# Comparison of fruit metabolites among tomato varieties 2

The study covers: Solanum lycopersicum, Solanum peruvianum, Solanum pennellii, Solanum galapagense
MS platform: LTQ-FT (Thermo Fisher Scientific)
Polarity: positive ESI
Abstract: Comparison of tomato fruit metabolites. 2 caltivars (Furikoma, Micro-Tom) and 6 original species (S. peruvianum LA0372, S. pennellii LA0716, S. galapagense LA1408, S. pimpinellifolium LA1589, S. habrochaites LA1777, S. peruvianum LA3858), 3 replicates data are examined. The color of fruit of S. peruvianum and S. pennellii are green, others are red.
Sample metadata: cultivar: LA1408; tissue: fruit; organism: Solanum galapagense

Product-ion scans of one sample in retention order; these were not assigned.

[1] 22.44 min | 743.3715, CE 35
(255.161 23), (256.184 9), (273.242 21), (401.333 5), (417.663 6), (434.888 8), (436.194 28), (437.152 15), (457.958 8), (534.183 6), (579.343 20), (580.463 81), (581.413 100), (607.023 9), (619.114 7), (656.315 12), (688.401 8), (690.905 12), (694.202 12), (710.575 26), (711.630 20), (714.721 32), (716.375 56), (716.982 25), (719.689 22), (720.461 13), (725.495 5), (730.040 16)

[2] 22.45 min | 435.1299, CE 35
(273.144 100)

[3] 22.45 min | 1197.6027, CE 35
(579.684 47), (813.216 23), (1000.277 100), (1034.919 31), (1061.784 75), (1137.805 55), (1150.892 56), (1179.041 30), (1179.744 18)

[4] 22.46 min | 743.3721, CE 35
(273.330 5), (274.075 9), (397.156 5), (419.155 7), (435.230 9), (436.312 20), (437.261 18), (539.279 5), (579.392 15), (580.317 45), (581.301 57), (607.185 6), (654.715 6), (656.390 9), (686.639 9), (703.915 18), (706.093 6), (707.643 8), (711.622 14), (712.742 15), (714.384 100), (715.192 18), (716.679 95), (717.807 9), (719.883 80), (722.481 7), (724.485 6), (729.037 9)

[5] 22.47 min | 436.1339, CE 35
(273.082 38), (274.093 100), (418.067 3)

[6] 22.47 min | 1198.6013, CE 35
(420.316 20), (854.643 27), (874.237 16), (1105.998 100), (1113.873 39), (1126.761 72), (1175.860 13), (1185.198 33)

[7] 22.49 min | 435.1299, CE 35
(273.113 100)

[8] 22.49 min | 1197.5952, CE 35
(786.349 77), (845.333 50), (903.157 40), (995.405 46), (1017.529 80), (1105.896 100), (1161.183 56)

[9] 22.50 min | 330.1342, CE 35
(147.058 2), (182.208 1), (284.256 2), (285.290 1), (286.262 2), (294.304 1), (312.143 100)

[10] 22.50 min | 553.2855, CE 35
(251.254 14), (268.965 23), (287.179 15), (305.139 18), (324.149 13), (344.238 12), (396.289 15), (406.188 20), (407.347 16), (426.443 14), (439.418 17), (457.130 17), (462.196 14), (466.363 24), (468.454 22), (471.962 40), (474.029 30), (490.486 31), (505.456 14), (527.430 53), (529.770 36), (532.240 22), (533.812 45), (535.005 22), (538.417 49), (539.455 21), (541.856 100), (542.692 26)

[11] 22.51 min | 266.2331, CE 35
(138.007 6), (150.113 1), (162.191 1), (166.191 8), (167.015 8), (171.124 1), (174.167 8), (174.993 2), (189.891 1), (195.100 2), (201.970 58), (203.021 3), (207.075 1), (221.172 1), (222.245 5), (223.208 2), (224.081 2), (225.149 1), (229.768 2), (237.984 100), (238.874 5), (249.173 15), (250.943 7), (257.293 11), (258.078 4)

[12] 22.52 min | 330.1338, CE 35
(283.973 2), (312.133 100)
